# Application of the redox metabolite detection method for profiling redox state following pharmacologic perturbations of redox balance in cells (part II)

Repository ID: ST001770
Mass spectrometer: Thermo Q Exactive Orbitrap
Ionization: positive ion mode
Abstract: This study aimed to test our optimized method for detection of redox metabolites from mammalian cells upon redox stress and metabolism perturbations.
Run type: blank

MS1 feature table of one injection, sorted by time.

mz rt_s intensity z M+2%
249.206 345 3.9e4 - -
278.269 345 3.9e4 - -
137.107 345 3.6e4 - -
405.300 345 3.5e4 - -
458.347 345 3.3e4 - -
262.165 345 3.1e4 - -
309.227 345 3.1e4 - -
199.132 345 2.9e4 - -
380.337 345 2.5e4 - -
195.138 347 4.3e4 - -
177.091 347 4.2e4 - -
244.118 347 3.6e4 - -
550.217 347 3.5e4 - -
227.164 347 3.4e4 - -
326.146 347 3.4e4 - -
156.102 347 3.3e4 - -
200.201 347 3.2e4 - -
113.060 349 4.4e4 - -
170.129 349 4.3e4 - -
218.139 349 4.2e4 - -
144.175 349 4.2e4 - -
340.284 349 4.2e4 - -
171.101 349 4.1e4 - -
211.108 349 4.1e4 - -
161.107 349 3.8e4 - -
240.084 349 3.7e4 - -
209.190 349 3.3e4 - -
238.200 349 2.7e4 - -
194.154 352 2.9e4 - -
186.912 354 4.0e4 - -
275.258 354 3.1e4 - -
242.284 354 3.0e4 - -
121.966 356 3.8e4 - -
127.087 356 3.5e4 - -
368.425 356 3.1e4 - -
546.399 356 3.1e4 - -
252.003 356 3.0e4 - -
402.357 356 2.9e4 - -
738.622 356 2.6e4 - -
308.279 356 2.2e4 - -
217.107 358 4.5e4 - -
154.134 358 4.5e4 - -
131.118 358 3.9e4 - -
204.088 358 3.5e4 - -
153.993 358 3.4e4 - -
115.095 358 3.3e4 - -
180.159 358 3.2e4 - -
284.206 358 3.1e4 - -
709.513 358 2.9e4 - -
187.097 358 2.8e4 - -
308.206 359 2.4e4 - -
183.138 360 3.6e4 - -
236.113 360 3.2e4 - -
157.122 362 4.1e4 - -
209.190 362 2.9e4 - -
198.149 362 2.8e4 - -
342.170 362 2.7e4 - -
206.089 365 3.4e4 - -
157.086 365 2.9e4 - -
254.994 367 4.0e4 - -
171.101 367 3.8e4 - -
193.159 367 3.3e4 - -
223.064 367 3.3e4 - -
432.281 367 3.2e4 - -
310.310 369 3.9e4 - -
125.084 369 3.1e4 - -
410.185 369 3.0e4 - -
292.908 369 2.4e4 - -
561.473 371 3.9e4 - -
432.238 371 3.6e4 - -
196.126 371 3.3e4 - -
356.006 371 3.0e4 - -
156.150 371 3.0e4 - -
234.134 371 2.4e4 - -
198.113 373 4.4e4 - -
278.269 373 4.4e4 - -
153.127 373 4.4e4 - -
214.180 373 4.1e4 - -
136.112 373 4.0e4 - -
206.067 373 3.3e4 - -
402.015 373 3.0e4 - -
244.118 376 4.2e4 - -
158.118 376 3.5e4 - -
297.960 376 3.4e4 - -
229.199 378 4.3e4 - -
216.160 378 4.1e4 - -
215.077 378 3.9e4 - -
374.857 378 3.8e4 - -
113.060 378 3.7e4 - -
195.138 378 3.7e4 - -
224.164 378 3.6e4 - -
290.034 378 3.5e4 - -
137.096 378 3.5e4 - -
218.949 378 3.4e4 - -
570.457 378 3.2e4 - -
214.253 378 2.7e4 - -
208.934 378 2.7e4 - -
160.097 380 3.9e4 - -
178.035 380 3.6e4 - -
183.138 380 3.4e4 - -
